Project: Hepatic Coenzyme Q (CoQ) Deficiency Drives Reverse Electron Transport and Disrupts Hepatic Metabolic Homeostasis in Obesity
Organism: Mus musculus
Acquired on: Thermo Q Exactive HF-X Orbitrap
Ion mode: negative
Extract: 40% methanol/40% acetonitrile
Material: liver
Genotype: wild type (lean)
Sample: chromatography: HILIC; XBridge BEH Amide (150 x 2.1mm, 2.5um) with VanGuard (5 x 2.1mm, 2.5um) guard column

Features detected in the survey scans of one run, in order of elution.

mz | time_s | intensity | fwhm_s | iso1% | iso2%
217.990 | 575 | 5.1e4 | 6 | - | -
304.018 | 575 | 4.3e4 | 9 | - | -
239.938 | 575 | 3.9e4 | 6 | - | -
341.974 | 575 | 3.0e4 | 8 | - | -
334.126 | 575 | 2.8e4 | 9 | - | -
303.013 | 575 | 2.7e4 | 4 | - | -
298.002 | 575 | 2.5e4 | 6 | - | -
326.000 | 575 | 2.4e4 | 9 | - | -
379.930 | 575 | 2.2e4 | 8 | - | -
333.858 | 575 | 2.1e4 | 11 | - | -
161.994 | 575 | 1.9e4 | 9 | - | -
142.016 | 575 | 1.8e4 | 6 | - | -
357.948 | 575 | 1.7e4 | 6 | - | -
395.089 | 576 | 4.2e4 | 6 | - | -
128.036 | 576 | 2.4e4 | 9 | - | -
615.038 | 576 | 1.9e4 | 9 | - | -
629.136 | 578 | 1.4e5 | 6 | - | -
190.036 | 578 | 5.8e4 | 6 | - | -
102.056 | 578 | 1.6e4 | 6 | - | -
192.044 | 579 | 5.6e4 | 8 | - | -
358.944 | 579 | 1.8e4 | 28 | - | -
364.961 | 579 | 1.6e4 | 30 | - | -
384.033 | 583 | 4.5e4 | 8 | - | -
166.976 | 583 | 3.2e4 | 6 | - | -
156.945 | 583 | 1.6e4 | 16 | - | -
371.037 | 584 | 2.7e4 | 6 | - | -
408.992 | 584 | 1.8e4 | 6 | - | -
311.016 | 584 | 1.7e4 | 6 | - | -
160.963 | 586 | 3.2e4 | 9 | - | -
242.966 | 586 | 2.6e4 | 9 | - | -
236.949 | 586 | 2.2e4 | 11 | - | -
378.982 | 586 | 1.6e4 | 9 | - | -
357.000 | 586 | 1.5e4 | 8 | - | -
232.979 | 587 | 1.0e5 | 20 | - | -
155.947 | 587 | 4.0e4 | 18 | - | -
292.946 | 587 | 3.3e4 | 17 | - | -
341.026 | 587 | 3.1e4 | 11 | - | -
233.925 | 587 | 3.0e4 | 17 | - | -
310.903 | 587 | 3.0e4 | 19 | 21 | -
261.038 | 587 | 2.9e4 | 7 | - | -
197.994 | 587 | 2.4e4 | 16 | - | -
256.961 | 587 | 2.0e4 | 16 | - | -
174.954 | 589 | 1.8e5 | 17 | - | -
338.067 | 590 | 7.9e4 | 10 | - | -
212.033 | 590 | 7.4e4 | 9 | - | -
288.084 | 590 | 2.6e4 | 9 | - | -
448.005 | 593 | 8.0e4 | 12 | - | -
319.044 | 593 | 3.8e4 | 10 | - | -
205.036 | 593 | 3.6e4 | 17 | - | -
523.990 | 593 | 2.0e4 | 8 | - | -
191.020 | 594 | 1.6e5 | 10 | 6 | -
184.986 | 594 | 9.5e4 | 11 | - | -
676.053 | 594 | 8.9e4 | 10 | 31 | -
683.052 | 594 | 7.5e4 | 7 | - | -
321.993 | 594 | 6.5e4 | 8 | - | -
668.065 | 594 | 5.8e4 | 14 | - | -
716.025 | 594 | 5.0e4 | 13 | 31 | -
260.071 | 594 | 4.5e4 | 8 | - | -
306.067 | 594 | 4.1e4 | 10 | 26 | -
354.500 | 594 | 3.9e4 | 11 | - | -
306.077 | 594 | 3.5e4 | 11 | - | -
337.523 | 594 | 3.1e4 | 10 | - | -
695.544 | 594 | 3.1e4 | 10 | - | -
312.898 | 594 | 2.9e4 | 15 | 21 | 61
694.544 | 594 | 2.8e4 | 5 | - | -
323.992 | 594 | 2.7e4 | 11 | - | -
683.553 | 594 | 2.6e4 | 8 | - | -
770.032 | 594 | 2.5e4 | 10 | - | -
706.033 | 594 | 2.3e4 | 8 | - | -
137.908 | 594 | 2.3e4 | 11 | - | -
792.020 | 594 | 2.2e4 | 11 | - | -
776.047 | 594 | 2.1e4 | 13 | - | -
395.501 | 594 | 2.0e4 | 14 | - | -
655.110 | 594 | 2.0e4 | 15 | - | -
368.989 | 594 | 1.7e4 | 8 | - | -
732.039 | 594 | 1.7e4 | 8 | - | -
571.023 | 594 | 1.7e4 | 7 | - | -
692.033 | 594 | 1.7e4 | 8 | - | -
336.028 | 596 | 1.7e5 | 11 | - | -
304.061 | 596 | 9.5e4 | 10 | - | -
684.051 | 596 | 7.1e4 | 8 | 47 | -
633.128 | 596 | 6.8e4 | 13 | 22 | -
366.991 | 596 | 4.6e4 | 8 | - | -
273.886 | 596 | 3.6e4 | 28 | - | -
672.561 | 596 | 3.5e4 | 7 | - | -
673.561 | 596 | 3.2e4 | 7 | 39 | -
320.985 | 596 | 2.2e4 | 8 | - | -
355.499 | 596 | 1.9e4 | 11 | - | -
239.970 | 596 | 1.8e4 | 11 | - | -
367.999 | 596 | 1.7e4 | 8 | - | -
227.879 | 596 | 1.7e4 | 13 | - | -
733.039 | 596 | 1.5e4 | 8 | - | -
136.967 | 597 | 1.8e5 | 23 | - | -
138.965 | 597 | 7.9e4 | 24 | - | -
92.977 | 597 | 6.2e4 | 28 | - | -
94.976 | 597 | 2.9e4 | 23 | - | -
738.007 | 597 | 2.1e4 | 13 | - | -
135.929 | 597 | 1.9e4 | 27 | - | -
247.007 | 597 | 1.8e4 | 14 | - | -
669.562 | 597 | 1.5e4 | 7 | - | -
101.061 | 599 | 1.6e5 | 67 | - | -
667.065 | 599 | 1.4e5 | 21 | - | -
334.027 | 599 | 8.3e4 | 20 | 26 | -
669.060 | 599 | 6.6e4 | 23 | 36 | 23
207.830 | 599 | 6.2e4 | 27 | - | -
181.917 | 599 | 4.8e4 | 20 | - | -
270.857 | 599 | 4.4e4 | 24 | - | -
180.924 | 599 | 3.8e4 | 43 | - | -
201.856 | 599 | 3.6e4 | 41 | - | -
272.855 | 599 | 2.4e4 | 28 | - | -
718.022 | 599 | 2.2e4 | 14 | - | -
417.487 | 599 | 2.0e4 | 14 | - | -
208.075 | 599 | 1.8e4 | 18 | - | -
428.479 | 599 | 1.7e4 | 14 | - | -
138.946 | 599 | 1.7e4 | 35 | - | -
689.049 | 599 | 1.7e4 | 25 | 38 | -
670.562 | 599 | 1.5e4 | 11 | 100 | -
204.971 | 601 | 6.0e4 | 11 | - | -
337.000 | 604 | 8.7e4 | 7 | - | -
199.002 | 604 | 5.3e4 | 7 | - | -
161.885 | 604 | 3.2e4 | 13 | - | -
442.089 | 604 | 2.4e4 | 6 | - | -
202.946 | 604 | 2.3e4 | 18 | - | -
244.059 | 604 | 2.0e4 | 13 | - | -
182.059 | 604 | 1.9e4 | 11 | - | -
122.986 | 604 | 1.9e4 | 13 | - | -
341.026 | 605 | 1.6e5 | 9 | 8 | -
281.005 | 605 | 4.7e4 | 7 | - | -
519.053 | 605 | 4.5e4 | 6 | - | -
160.962 | 605 | 4.3e4 | 9 | - | -
357.000 | 605 | 4.0e4 | 6 | - | -
604.071 | 605 | 3.7e4 | 6 | - | -
236.949 | 605 | 3.2e4 | 9 | - | -
378.982 | 605 | 3.1e4 | 10 | - | -
541.035 | 605 | 2.8e4 | 6 | - | -
242.966 | 605 | 2.4e4 | 10 | - | -
356.991 | 605 | 2.1e4 | 7 | - | -
363.008 | 605 | 1.9e4 | 10 | - | -
220.984 | 605 | 1.9e4 | 7 | - | -
138.981 | 605 | 1.7e4 | 6 | - | -
423.029 | 605 | 1.5e4 | 7 | - | -
200.955 | 607 | 4.6e4 | 13 | - | -
178.816 | 607 | 3.8e4 | 44 | - | -
134.837 | 607 | 1.7e4 | 17 | - | -
324.969 | 607 | 1.6e4 | 10 | - | -
138.860 | 609 | 1.6e5 | 31 | - | -
221.801 | 609 | 1.6e5 | 43 | - | -
160.908 | 609 | 1.4e5 | 35 | - | -
159.887 | 609 | 8.8e4 | 23 | - | -
116.918 | 609 | 6.7e4 | 40 | - | -
216.796 | 609 | 3.8e4 | 23 | - | -
181.917 | 609 | 3.5e4 | 20 | - | -
176.818 | 609 | 2.6e4 | 34 | - | -
289.116 | 609 | 2.6e4 | 9 | - | -
203.854 | 609 | 2.5e4 | 54 | - | -
140.987 | 609 | 1.9e4 | 24 | - | -
163.882 | 609 | 1.8e4 | 13 | - | -
256.809 | 609 | 1.6e4 | 28 | - | -
278.001 | 609 | 1.6e4 | 24 | - | -
157.873 | 609 | 1.6e4 | 6 | - | -
175.953 | 609 | 1.6e4 | 21 | - | -
116.900 | 610 | 1.8e5 | 33 | - | -
236.759 | 610 | 1.7e5 | 27 | - | -
223.799 | 610 | 1.7e5 | 53 | 7 | 52
116.899 | 610 | 1.3e5 | 30 | - | -
212.801 | 610 | 7.1e4 | 22 | - | -
214.799 | 610 | 7.0e4 | 22 | - | -
118.897 | 610 | 6.4e4 | 28 | - | -
192.879 | 610 | 5.7e4 | 31 | - | -
251.839 | 610 | 3.9e4 | 44 | - | -
238.757 | 610 | 3.2e4 | 25 | - | -
216.924 | 610 | 2.8e4 | 51 | - | -
309.088 | 610 | 2.4e4 | 6 | - | -
227.794 | 610 | 2.3e4 | 34 | - | -
155.875 | 611 | 5.3e4 | 168 | - | -
273.891 | 611 | 4.3e4 | 21 | - | -
180.935 | 611 | 3.0e4 | 51 | - | -
194.877 | 611 | 1.9e4 | 26 | - | -
336.062 | 611 | 1.9e4 | 7 | - | -
254.811 | 611 | 1.8e4 | 21 | - | -
304.940 | 611 | 1.7e4 | 32 | - | -
371.539 | 614 | 4.8e4 | 8 | - | -
103.957 | 615 | 8.5e4 | 20 | - | -
198.991 | 615 | 2.7e4 | 47 | - | -
157.916 | 615 | 1.9e4 | 37 | - | -
248.847 | 615 | 1.8e4 | 40 | - | -
157.873 | 615 | 1.8e4 | 8 | - | -
402.995 | 621 | 1.6e5 | 11 | 10 | -
95.980 | 621 | 1.1e5 | 28 | - | -
194.059 | 621 | 5.3e4 | 14 | - | -
149.109 | 621 | 4.2e4 | 206 | - | -
282.958 | 621 | 3.9e4 | 73 | - | -
156.944 | 621 | 2.6e4 | 68 | - | -
255.881 | 621 | 2.4e4 | 24 | - | -
424.977 | 621 | 2.2e4 | 10 | - | -
157.873 | 621 | 1.7e4 | 59 | - | -
294.766 | 621 | 1.7e4 | 43 | - | -
141.047 | 623 | 2.0e4 | 24 | - | -
579.028 | 623 | 1.7e4 | 7 | - | -
95.980 | 625 | 1.1e5 | 93 | - | -
